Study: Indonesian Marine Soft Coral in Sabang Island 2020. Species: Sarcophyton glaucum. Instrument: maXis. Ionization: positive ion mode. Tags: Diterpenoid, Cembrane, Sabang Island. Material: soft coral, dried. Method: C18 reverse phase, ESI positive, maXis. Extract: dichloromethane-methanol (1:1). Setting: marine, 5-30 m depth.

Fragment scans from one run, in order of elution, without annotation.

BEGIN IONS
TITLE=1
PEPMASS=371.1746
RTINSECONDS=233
93.0364 10
95.0169 8
133.0748 7
145.0752 10
147.0925 11
159.0909 9
173.0741 10
219.0819 10
247.9163 10
259.1174 8
297.9750 8
355.1800 10
369.1960 10
371.1744 100
END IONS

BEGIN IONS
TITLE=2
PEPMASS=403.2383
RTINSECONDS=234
231.1176 4
325.2022 9
326.2080 2
343.2136 100
344.2178 18
401.1883 3
END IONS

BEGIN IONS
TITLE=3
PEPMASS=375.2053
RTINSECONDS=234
119.0571 4
121.0726 5
137.0691 5
147.0927 4
159.0943 5
191.0840 9
219.0809 5
231.1188 7
259.1158 5
259.1501 5
331.1776 6
355.1840 4
373.1905 55
375.2049 100
END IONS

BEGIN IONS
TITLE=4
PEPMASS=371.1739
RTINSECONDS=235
119.0549 9
121.0757 12
133.0744 13
137.0711 20
143.0604 10
147.0929 9
151.0874 10
175.0490 9
247.9161 9
341.1645 16
353.1607 10
353.2019 19
355.1789 11
371.1744 100
END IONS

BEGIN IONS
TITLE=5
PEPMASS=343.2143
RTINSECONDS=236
95.0532 11
107.0558 12
109.0720 17
119.0580 15
137.0683 21
161.0730 15
169.0747 13
173.0367 9
185.1127 15
189.0672 11
211.1271 14
341.1652 17
341.1993 45
343.2142 100
END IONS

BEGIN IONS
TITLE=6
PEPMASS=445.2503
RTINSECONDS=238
137.0697 14
187.1291 17
341.1687 19
343.2144 100
344.2143 21
357.1936 16
359.1785 28
369.1630 18
387.1787 51
405.1876 66
406.1881 17
423.1969 40
443.2017 15
443.2355 27
END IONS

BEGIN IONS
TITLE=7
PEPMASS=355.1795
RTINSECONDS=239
93.0370 13
95.0529 11
105.0402 11
107.0562 9
133.0736 14
137.0721 9
151.0882 11
157.0759 9
161.0729 9
173.1082 10
183.0932 13
313.1714 9
339.1797 13
355.1784 100
END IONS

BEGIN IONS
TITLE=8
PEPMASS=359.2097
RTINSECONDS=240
105.0384 4
107.0560 3
131.0570 3
135.0897 4
145.0753 5
147.0928 3
159.0928 5
197.1109 3
231.1183 5
339.1848 5
341.1643 6
341.1999 7
357.1953 23
359.2094 100
END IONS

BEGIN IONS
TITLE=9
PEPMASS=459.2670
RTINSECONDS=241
105.0382 3
139.0101 5
231.1183 5
325.2041 12
343.2144 100
344.2159 31
345.2218 6
373.1625 3
373.1903 3
389.2236 6
390.2210 3
456.2386 3
457.2517 9
459.2625 9
END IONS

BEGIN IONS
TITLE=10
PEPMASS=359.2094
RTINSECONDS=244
123.0504 5
133.0741 5
145.0757 7
159.0116 5
161.0735 5
207.0841 5
217.0988 5
231.1181 8
249.0946 5
339.1867 5
341.2002 18
357.1575 8
357.1922 47
359.2092 100
END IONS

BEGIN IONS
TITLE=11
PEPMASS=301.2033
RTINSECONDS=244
93.0375 58
105.0401 58
107.0549 100
119.0569 76
121.0724 46
131.0593 48
133.0741 82
135.0905 69
145.0762 61
147.0907 71
157.0767 58
159.0933 49
163.0867 45
171.0933 56
END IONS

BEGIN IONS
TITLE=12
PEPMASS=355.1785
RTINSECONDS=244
81.0344 12
91.0206 26
107.0546 14
119.0563 17
121.0371 18
143.0593 10
149.0725 13
155.0632 17
163.0878 12
171.0923 11
173.0718 14
189.1066 11
339.1815 17
355.1787 100
END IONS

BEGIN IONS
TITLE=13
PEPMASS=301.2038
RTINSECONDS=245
105.0391 84
107.0556 91
119.0567 100
121.0733 83
131.0584 89
133.0750 94
143.0595 81
145.0753 98
147.0922 67
157.0768 81
159.0927 95
171.0949 72
173.1112 64
185.1109 70
END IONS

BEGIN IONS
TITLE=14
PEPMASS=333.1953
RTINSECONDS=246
93.0376 58
105.0393 60
107.0551 69
119.0555 60
131.0587 57
133.0738 64
145.0759 100
147.0904 52
157.0769 60
159.0935 86
161.1084 66
171.0942 65
185.1137 53
187.1264 53
END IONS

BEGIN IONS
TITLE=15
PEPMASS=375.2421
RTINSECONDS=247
107.0552 1
125.0689 1
133.0753 1
147.0909 1
163.0523 1
175.0525 3
233.0998 1
243.1197 1
275.1117 1
327.1836 1
355.1757 1
357.2344 1
373.1907 13
375.2419 100
END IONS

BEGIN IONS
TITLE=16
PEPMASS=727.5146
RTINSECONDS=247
373.1895 19
374.1935 6
375.2421 100
376.2459 23
377.2485 3
725.4184 2
END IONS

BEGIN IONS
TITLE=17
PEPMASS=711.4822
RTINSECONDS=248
355.1802 6
357.1950 100
358.1982 32
359.2079 24
361.1905 8
371.1788 6
373.1883 15
374.1921 7
375.2033 17
375.2431 41
376.2450 10
389.1865 6
391.2005 7
709.4155 6
END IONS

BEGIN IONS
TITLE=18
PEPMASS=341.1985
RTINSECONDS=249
105.0412 3
109.0343 5
133.0727 5
137.0706 6
143.0569 5
147.0911 5
155.0614 3
159.0906 5
161.1080 4
183.0575 3
241.0611 4
271.1135 3
339.1852 6
341.1992 100
END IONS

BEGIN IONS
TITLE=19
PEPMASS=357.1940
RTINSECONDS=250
79.9875 2
121.0733 2
133.0761 2
143.0590 2
145.0763 4
148.0599 5
149.0317 4
149.0686 2
175.0880 3
231.1185 68
232.1207 8
355.1782 10
355.2140 2
357.1940 100
END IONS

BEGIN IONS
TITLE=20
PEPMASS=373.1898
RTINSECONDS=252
119.0567 7
137.0697 15
145.0731 7
165.0667 8
189.0705 9
245.0982 9
247.9143 16
271.1141 7
345.1842 8
355.1751 9
357.1942 8
371.1737 53
371.2108 17
373.1905 100
END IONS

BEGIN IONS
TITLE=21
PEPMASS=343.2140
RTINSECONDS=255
105.0392 5
107.0527 5
131.0590 10
145.0747 10
147.0908 8
159.0926 10
161.1095 6
163.0896 7
171.0925 6
197.1133 6
211.1273 7
267.1961 5
341.1970 25
343.2139 100
END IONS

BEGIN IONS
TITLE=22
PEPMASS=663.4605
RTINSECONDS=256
341.1990 28
342.2029 7
343.2142 100
344.2182 26
345.1954 3
345.2229 5
END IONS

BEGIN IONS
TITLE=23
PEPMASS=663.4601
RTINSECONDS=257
341.1988 49
342.2021 11
343.2142 100
344.2173 23
345.2231 4
END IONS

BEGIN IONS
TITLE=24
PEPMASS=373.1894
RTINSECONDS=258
97.0328 8
105.0390 10
107.0544 14
145.0761 8
159.0566 7
169.0814 9
207.0777 7
217.0996 8
231.1220 7
247.9176 10
331.9517 8
355.1763 7
371.1743 36
373.1893 100
END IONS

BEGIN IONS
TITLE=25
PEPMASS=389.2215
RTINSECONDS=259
119.0566 9
133.0746 10
137.0690 10
145.0756 13
159.0951 11
169.0771 10
171.0942 11
174.9936 16
247.1130 9
341.1672 23
359.1768 28
360.1844 10
387.2056 31
389.2224 100
END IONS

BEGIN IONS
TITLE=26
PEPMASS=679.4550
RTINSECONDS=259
341.1965 2
343.2141 100
344.2183 24
345.2197 4
355.1784 4
356.1815 4
357.1945 30
358.1976 7
359.2094 31
360.2131 7
361.1902 4
361.2230 3
END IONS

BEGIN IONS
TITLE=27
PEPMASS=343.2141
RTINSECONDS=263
105.0391 4
107.0556 4
109.0339 4
119.0554 4
131.0576 4
137.0695 5
145.0739 7
159.0934 7
183.0945 4
262.1047 4
279.1132 12
280.1185 7
341.1960 16
343.2133 100
END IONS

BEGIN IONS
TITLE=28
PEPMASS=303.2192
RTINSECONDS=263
93.0381 34
105.0394 46
107.0554 49
119.0569 37
121.0732 31
131.0587 31
133.0745 37
135.0903 31
137.0696 100
145.0754 45
147.0909 32
151.0868 36
159.0933 48
163.0886 34
END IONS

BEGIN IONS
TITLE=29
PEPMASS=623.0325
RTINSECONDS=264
289.9289 5
331.9429 9
351.9517 6
393.9629 16
413.9702 11
415.9659 11
455.9822 14
457.9792 5
475.9893 16
477.9853 31
540.0037 83
541.0081 9
558.0154 24
623.0318 100
END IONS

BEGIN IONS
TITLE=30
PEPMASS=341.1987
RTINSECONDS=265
105.0389 27
107.0549 25
119.0584 22
121.0715 27
131.0586 28
133.0742 32
137.0700 33
147.0926 24
163.0888 22
211.0451 24
261.1015 25
279.1136 87
339.1791 37
341.1966 100
END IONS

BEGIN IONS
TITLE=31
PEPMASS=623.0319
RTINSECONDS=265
289.9305 6
331.9436 7
351.9518 5
393.9631 18
413.9702 11
415.9660 10
455.9821 14
457.9776 6
475.9888 17
477.9851 30
540.0035 83
541.0063 9
558.0152 24
623.0321 100
END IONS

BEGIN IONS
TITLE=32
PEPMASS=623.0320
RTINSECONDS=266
289.9313 5
331.9432 11
351.9503 8
393.9638 20
413.9692 11
415.9650 12
455.9820 17
457.9781 5
475.9905 18
477.9843 35
540.0038 86
541.0052 9
558.0154 29
623.0315 100
END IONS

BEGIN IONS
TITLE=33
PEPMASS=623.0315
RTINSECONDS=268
289.9304 6
331.9427 8
351.9515 7
393.9636 18
413.9711 12
415.9664 13
455.9828 15
457.9779 6
475.9890 18
477.9855 31
540.0038 84
541.0053 9
558.0152 27
623.0319 100
END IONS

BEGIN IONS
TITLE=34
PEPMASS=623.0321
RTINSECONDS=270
289.9297 6
331.9418 9
351.9508 7
393.9632 19
413.9689 11
415.9659 10
455.9834 15
457.9784 6
475.9885 18
477.9845 31
540.0035 83
541.0053 10
558.0151 26
623.0317 100
END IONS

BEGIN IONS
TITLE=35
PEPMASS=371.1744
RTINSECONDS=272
119.0540 9
145.0757 9
147.0925 10
159.0932 10
171.0936 7
189.9464 7
191.0482 7
245.0939 12
268.2483 21
287.1490 9
327.1788 8
369.1619 11
369.1922 11
371.1733 100
END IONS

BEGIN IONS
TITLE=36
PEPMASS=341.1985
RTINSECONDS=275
107.0542 8
121.0730 9
123.0497 9
135.0536 8
157.0773 6
159.0106 6
183.0957 8
189.0697 9
191.0156 5
197.1170 5
323.1816 6
325.1638 6
339.1806 23
341.1967 100
END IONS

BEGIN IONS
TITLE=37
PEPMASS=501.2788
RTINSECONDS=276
119.0588 2
135.0901 3
181.0259 11
191.0480 2
231.1146 5
325.2034 8
326.2075 2
341.1953 3
343.2142 100
344.2179 25
345.2234 4
481.2586 2
499.2674 9
501.2780 7
END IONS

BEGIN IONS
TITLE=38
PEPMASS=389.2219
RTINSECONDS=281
95.0516 13
105.0385 9
149.0740 10
244.1300 11
259.1523 15
279.0760 11
339.1768 10
341.1812 10
343.1764 12
355.1761 13
357.1921 27
387.2045 80
387.2408 34
389.2219 100
END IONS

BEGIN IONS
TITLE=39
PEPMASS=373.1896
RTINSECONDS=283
109.0704 17
119.0568 16
130.9772 11
145.0735 13
149.0700 11
177.0683 16
229.9052 10
271.1181 15
315.1806 12
343.1732 11
355.1870 10
371.1727 37
371.2129 28
373.1878 100
END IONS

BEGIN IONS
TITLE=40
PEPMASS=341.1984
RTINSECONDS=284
105.0408 8
121.0728 5
133.0742 7
135.0542 7
137.0700 8
143.0574 5
145.0752 10
147.0166 5
149.0741 5
171.0956 6
195.0961 5
323.1883 7
339.1825 8
341.1983 100
END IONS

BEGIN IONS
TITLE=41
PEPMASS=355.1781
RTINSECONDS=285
95.0552 11
107.0534 15
109.0351 13
117.0400 16
121.0728 8
123.0872 9
131.0571 15
133.0747 15
137.0700 8
156.9938 10
161.1111 9
189.0649 10
353.1578 16
355.1773 100
END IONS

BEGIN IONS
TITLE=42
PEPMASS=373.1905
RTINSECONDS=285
93.0378 8
107.0573 11
131.0589 9
135.0538 8
159.0959 7
169.0797 7
247.9187 7
271.1146 8
325.1699 8
327.1829 7
341.1670 8
371.1750 27
371.2104 31
373.1906 100
END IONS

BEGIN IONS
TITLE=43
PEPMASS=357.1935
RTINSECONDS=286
107.0557 5
119.0549 6
122.9808 4
131.0578 4
137.0699 6
147.0561 6
171.0097 5
172.9910 4
187.0906 5
325.1654 4
341.1935 5
355.1785 37
355.2130 11
357.1934 100
END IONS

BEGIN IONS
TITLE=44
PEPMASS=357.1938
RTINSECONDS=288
93.0354 7
105.0395 7
119.0556 5
131.0584 6
133.0730 8
137.0694 9
159.0929 6
173.0726 7
259.1117 12
339.1878 7
341.1956 8
355.1783 38
355.2158 16
357.1929 100
END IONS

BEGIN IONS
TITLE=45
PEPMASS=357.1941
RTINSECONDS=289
107.0528 7
121.0716 10
129.0439 7
137.0692 8
157.0781 11
159.0102 7
185.1118 6
197.1175 6
245.0975 6
329.1955 11
339.1823 9
355.1804 41
355.2157 15
357.1924 100
END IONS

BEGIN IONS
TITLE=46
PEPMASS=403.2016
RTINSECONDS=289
121.0721 7
133.0732 6
149.0324 7
163.0502 7
191.0461 9
231.1180 100
273.1332 46
274.1353 9
341.1941 8
342.2052 6
357.1910 6
401.1868 7
401.2240 22
403.2053 15
END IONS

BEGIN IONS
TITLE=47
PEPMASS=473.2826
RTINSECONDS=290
93.0375 7
121.0346 8
157.0765 8
211.1263 7
232.1180 9
265.0574 7
325.2057 7
341.1984 9
343.2137 100
344.2189 13
345.2233 7
359.1723 7
471.2635 18
473.2815 16
END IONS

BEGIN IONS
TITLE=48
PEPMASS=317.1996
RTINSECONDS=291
93.0380 60
105.0389 86
107.0561 77
119.0567 100
131.0591 66
133.0750 84
143.0594 55
145.0752 95
157.0769 64
159.0923 52
161.0721 88
163.0880 50
171.0941 60
173.1101 62
END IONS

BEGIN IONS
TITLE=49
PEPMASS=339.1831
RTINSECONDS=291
93.0372 29
95.0541 30
107.0565 21
109.0363 35
109.0694 26
119.0597 20
133.0732 32
137.0715 26
159.0933 25
177.1141 21
183.0961 22
185.1119 32
197.0802 29
339.1839 100
END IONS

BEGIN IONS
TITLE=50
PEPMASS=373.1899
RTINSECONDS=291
93.0375 10
105.0381 9
119.0584 7
135.0575 7
189.0660 11
191.0484 23
231.1181 100
232.1245 9
273.1316 35
327.1821 8
341.1568 12
371.1732 22
371.2090 27
373.1901 40
END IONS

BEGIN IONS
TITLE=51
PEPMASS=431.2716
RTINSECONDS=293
105.0396 2
119.0568 4
231.1183 6
325.2022 13
343.2148 100
344.2182 24
345.2229 3
429.2183 2
429.2607 3
431.2721 5
END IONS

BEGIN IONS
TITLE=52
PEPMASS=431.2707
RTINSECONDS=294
107.0550 3
121.0719 2
159.0935 2
231.1183 3
325.2028 13
326.2041 4
343.2143 100
344.2171 26
345.2160 3
429.2491 3
431.2679 3
END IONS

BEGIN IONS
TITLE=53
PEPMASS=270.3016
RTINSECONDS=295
81.0366 1
91.0215 1
102.0972 3
129.0419 1
133.0740 1
143.0603 1
157.0774 1
161.1116 1
173.1097 1
184.1827 3
186.2008 30
187.1300 1
187.2040 3
270.3010 100
END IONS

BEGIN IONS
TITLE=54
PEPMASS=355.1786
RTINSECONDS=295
105.0390 1
107.0535 2
137.0724 2
147.0905 2
175.0879 2
191.0826 1
195.0149 1
217.0658 4
257.1270 1
297.1345 1
337.1651 12
338.1676 2
353.1661 2
355.1781 100
END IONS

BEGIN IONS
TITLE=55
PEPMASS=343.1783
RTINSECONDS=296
93.0375 8
119.0577 8
121.0742 14
133.0761 8
145.0794 10
157.0753 6
159.0924 11
161.0728 9
175.0513 8
183.0951 7
189.0669 9
341.1610 7
341.1981 100
343.1753 22
END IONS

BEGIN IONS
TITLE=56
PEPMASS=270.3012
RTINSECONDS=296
102.0971 3
119.0581 1
129.0428 1
131.0573 1
135.0926 1
159.0927 1
169.0794 1
171.0984 1
173.1104 1
183.0960 1
184.1830 3
186.2011 29
187.2040 4
270.3010 100
END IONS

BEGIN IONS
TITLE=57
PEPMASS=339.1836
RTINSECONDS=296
133.0366 13
133.0733 20
135.0899 15
137.0705 18
142.0484 17
159.0540 14
161.0685 20
177.0367 16
183.0466 13
203.0836 25
209.0896 16
219.0481 18
298.1707 16
339.1828 100
END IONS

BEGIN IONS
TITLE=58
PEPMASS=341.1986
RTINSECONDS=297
95.0528 4
105.0380 5
107.0554 5
119.0561 4
146.0789 5
158.0825 4
159.0932 4
173.1094 4
175.0533 5
175.0888 4
203.0850 4
323.1885 10
339.1820 13
341.1983 100
END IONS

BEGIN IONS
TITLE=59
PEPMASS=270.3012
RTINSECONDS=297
102.0974 4
105.0407 3
121.0730 3
133.0745 2
145.0732 2
147.0920 2
171.0956 3
183.0973 2
184.1850 4
185.1076 2
186.2010 30
187.2045 3
200.1325 2
270.3010 100
END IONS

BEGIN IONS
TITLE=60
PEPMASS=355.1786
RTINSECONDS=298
81.0365 9
107.0540 6
137.0689 11
145.0757 6
152.9978 6
189.0641 6
201.0662 8
209.0670 6
233.0960 9
243.1199 31
325.1701 11
337.1609 7
339.1826 6
355.1789 100
END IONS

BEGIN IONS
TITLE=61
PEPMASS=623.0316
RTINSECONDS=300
289.9304 5
331.9432 12
351.9511 8
393.9631 21
413.9708 12
415.9655 13
455.9821 17
457.9771 5
475.9904 19
477.9856 33
540.0040 88
541.0073 9
558.0164 28
623.0315 100
END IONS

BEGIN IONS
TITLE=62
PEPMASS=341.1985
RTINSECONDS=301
93.0382 8
107.0529 6
119.0577 6
121.0741 7
130.9744 7
156.9953 6
159.0933 13
162.0775 5
183.0983 6
191.0877 5
229.1441 5
323.1848 21
339.1832 29
341.1988 100
END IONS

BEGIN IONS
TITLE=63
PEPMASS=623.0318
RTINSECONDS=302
289.9307 5
331.9434 10
351.9503 6
393.9634 17
413.9695 12
415.9657 10
455.9821 15
457.9785 5
475.9891 22
477.9855 30
540.0038 83
541.0078 10
558.0148 28
623.0319 100
END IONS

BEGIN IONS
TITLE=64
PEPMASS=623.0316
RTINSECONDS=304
289.9290 5
331.9433 9
351.9523 8
393.9635 16
413.9695 12
415.9674 10
455.9825 16
457.9784 4
475.9886 17
477.9852 31
540.0044 86
541.0058 11
558.0154 27
623.0321 100
END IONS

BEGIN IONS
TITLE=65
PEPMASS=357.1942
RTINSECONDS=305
107.0551 10
109.0357 10
119.0580 11
132.9022 10
145.0743 8
155.0141 9
196.0192 12
211.0513 8
243.1181 28
255.1170 9
339.1823 16
355.1782 69
355.2122 39
357.1943 100
END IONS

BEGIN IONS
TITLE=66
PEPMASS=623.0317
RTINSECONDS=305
289.9304 6
331.9428 8
351.9506 6
393.9634 18
413.9696 11
415.9658 11
455.9824 15
457.9799 5
475.9901 17
477.9848 30
540.0046 83
541.0074 9
558.0152 27
623.0319 100
END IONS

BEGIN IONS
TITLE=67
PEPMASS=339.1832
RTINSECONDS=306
105.0390 20
107.0548 12
121.0742 10
133.0757 8
135.0897 12
137.0696 19
145.0750 14
147.0902 10
149.0747 13
158.0789 10
159.0896 10
171.0948 8
323.1881 17
339.1808 100
END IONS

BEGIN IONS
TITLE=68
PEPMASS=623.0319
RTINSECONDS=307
269.9242 5
289.9303 6
331.9434 10
351.9510 7
393.9626 17
413.9691 11
415.9656 11
455.9828 14
475.9897 18
477.9861 29
540.0039 81
541.0065 9
558.0149 28
623.0314 100
END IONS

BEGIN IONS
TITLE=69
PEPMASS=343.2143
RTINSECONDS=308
97.0352 8
105.0396 6
119.0565 9
133.0738 7
143.0602 9
145.0742 12
149.0698 5
161.0714 5
171.0926 6
185.1109 13
199.0063 6
226.1463 5
341.1991 65
343.2126 100
END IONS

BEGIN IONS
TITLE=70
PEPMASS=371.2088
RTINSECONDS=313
107.0565 8
133.0731 11
137.0686 11
143.0614 7
145.0791 9
189.0693 14
205.0672 11
213.0257 8
247.9171 8
257.0540 10
339.1815 10
369.1921 18
369.2238 11
371.2121 100
END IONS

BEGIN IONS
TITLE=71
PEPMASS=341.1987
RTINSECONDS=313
105.0397 5
133.0745 2
135.0902 2
137.0698 2
145.0735 3
147.0939 2
149.0702 2
159.0924 2
161.0741 3
175.0921 2
184.0518 2
325.1996 2
339.1855 6
341.1989 100
END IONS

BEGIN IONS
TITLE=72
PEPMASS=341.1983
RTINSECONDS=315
93.0294 3
105.0405 5
119.0552 3
131.0576 4
146.0796 4
147.0559 4
149.0692 3
173.1105 3
183.0812 3
203.0865 5
231.1214 3
325.2039 6
339.1782 13
341.1973 100
END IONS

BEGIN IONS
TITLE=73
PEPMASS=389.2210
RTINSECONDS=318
105.0368 5
119.0557 5
121.0713 6
155.0132 4
163.0493 6
177.0665 8
207.0791 62
208.0822 8
331.1387 9
341.1762 6
371.1733 5
387.2040 17
387.2481 9
389.2207 100
END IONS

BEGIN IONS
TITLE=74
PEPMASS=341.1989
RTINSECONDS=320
93.0372 10
95.0529 9
119.0579 12
123.0536 9
143.0628 9
147.0558 9
155.0472 9
157.0752 10
193.0613 8
267.1219 8
323.1906 37
325.2010 11
339.1809 43
341.1995 100
END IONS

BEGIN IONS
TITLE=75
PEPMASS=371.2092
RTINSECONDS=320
105.0387 13
118.9517 11
119.0575 18
121.0711 10
159.0927 13
247.9176 16
311.1904 11
339.1838 25
341.1661 10
341.1967 12
355.9479 11
369.1548 20
369.2002 38
371.2091 100
END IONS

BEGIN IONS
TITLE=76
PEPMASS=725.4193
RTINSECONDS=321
343.2150 29
357.1960 29
359.2071 31
361.1894 34
373.1861 37
389.1852 31
391.1977 38
403.1669 82
405.1803 100
407.1608 43
407.1955 65
722.4143 32
723.4120 98
725.4206 88
END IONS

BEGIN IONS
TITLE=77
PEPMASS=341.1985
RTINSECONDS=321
95.0529 11
107.0557 8
109.0348 10
119.0577 10
157.0783 8
171.0923 10
173.0731 9
179.0194 10
196.0723 7
231.1141 7
233.1330 7
323.1863 16
339.1837 43
341.1978 100
END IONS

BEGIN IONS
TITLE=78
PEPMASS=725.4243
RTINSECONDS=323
343.2167 41
357.1894 23
359.1745 38
373.1953 36
375.2073 33
387.1682 30
387.2044 29
389.1836 34
403.1649 56
405.1825 100
407.1619 40
407.1943 53
723.4070 87
725.4244 92
END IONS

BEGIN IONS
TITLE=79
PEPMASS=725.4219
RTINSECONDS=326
343.1772 28
343.2144 45
357.1972 21
359.2108 21
389.1846 28
391.2007 25
403.1693 34
405.1445 35
405.1821 100
406.1833 27
407.1929 66
722.4024 32
723.4090 96
725.4238 78
END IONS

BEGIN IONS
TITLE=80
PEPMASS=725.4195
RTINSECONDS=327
343.2143 23
359.1754 20
359.1996 19
361.1880 19
373.1889 36
375.2043 22
389.1821 33
391.1969 19
403.1674 51
405.1805 81
407.1617 21
407.1966 44
723.4084 100
725.4227 78
END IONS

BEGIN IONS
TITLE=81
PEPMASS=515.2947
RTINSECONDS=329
121.0743 4
137.0702 4
145.0739 4
157.0749 4
165.0638 4
195.0431 30
251.0792 4
343.2147 100
344.2176 23
345.2209 4
512.3076 5
513.2739 8
513.3185 4
515.2880 10
END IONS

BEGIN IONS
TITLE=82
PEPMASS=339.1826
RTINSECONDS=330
95.0517 8
105.0418 11
111.0476 7
119.0572 7
133.0740 8
145.0758 8
173.0756 9
184.0992 7
195.0999 7
219.0797 6
252.9366 7
279.0847 7
337.1661 9
339.1831 100
END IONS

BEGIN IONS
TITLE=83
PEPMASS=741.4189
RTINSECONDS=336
184.0528 100
343.2137 21
357.1962 26
361.1864 29
375.2047 26
377.1804 21
391.2007 26
419.1588 38
419.1974 28
421.1747 44
422.1761 21
423.1951 43
739.4062 71
741.4151 63
END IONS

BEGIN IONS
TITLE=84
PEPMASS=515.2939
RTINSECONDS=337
195.0425 28
196.0456 2
325.2047 9
326.2038 3
343.2137 100
344.2190 20
345.2214 3
513.2797 4
515.2916 3
END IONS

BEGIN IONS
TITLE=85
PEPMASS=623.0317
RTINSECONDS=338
289.9310 7
331.9436 10
351.9511 7
393.9627 20
413.9700 12
415.9658 12
455.9826 17
457.9792 5
475.9901 19
477.9850 34
540.0037 85
541.0068 9
558.0159 28
623.0321 100
END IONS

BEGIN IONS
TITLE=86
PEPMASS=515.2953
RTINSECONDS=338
123.0519 3
135.0520 3
137.0701 5
195.0422 36
196.0476 3
231.1198 6
325.2015 12
333.1621 4
343.2133 100
344.2177 26
512.3013 3
513.2381 4
513.2751 4
513.3156 5
END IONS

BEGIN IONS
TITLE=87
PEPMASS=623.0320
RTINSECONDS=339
289.9307 5
331.9438 9
351.9511 7
393.9634 20
413.9703 13
415.9664 13
455.9828 16
457.9788 5
475.9890 20
477.9849 33
540.0042 85
541.0057 9
558.0153 28
623.0319 100
END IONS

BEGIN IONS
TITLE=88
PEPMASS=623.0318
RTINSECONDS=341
269.9213 4
331.9434 9
351.9503 6
393.9635 18
413.9715 12
415.9665 11
455.9828 15
457.9778 5
475.9901 19
477.9850 29
540.0045 81
541.0046 10
558.0149 27
623.0316 100
END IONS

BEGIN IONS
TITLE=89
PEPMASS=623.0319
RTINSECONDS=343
289.9314 5
331.9431 9
351.9513 7
393.9629 18
413.9703 11
415.9664 12
455.9815 16
457.9773 5
475.9893 17
477.9851 29
540.0039 87
541.0065 9
558.0156 27
623.0321 100
END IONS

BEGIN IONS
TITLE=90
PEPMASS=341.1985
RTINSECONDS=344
81.0362 6
93.0395 7
107.0542 6
114.9788 5
133.0735 8
137.0676 7
191.0507 5
215.0845 5
231.1201 10
251.0430 6
267.1983 5
323.1927 5
339.1837 26
341.1972 100
END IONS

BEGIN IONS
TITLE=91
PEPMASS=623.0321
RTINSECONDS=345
289.9289 4
331.9428 8
351.9489 6
393.9627 16
413.9703 8
415.9664 10
455.9817 14
457.9767 5
475.9897 19
477.9849 32
540.0043 82
541.0068 10
558.0150 27
623.0317 100
END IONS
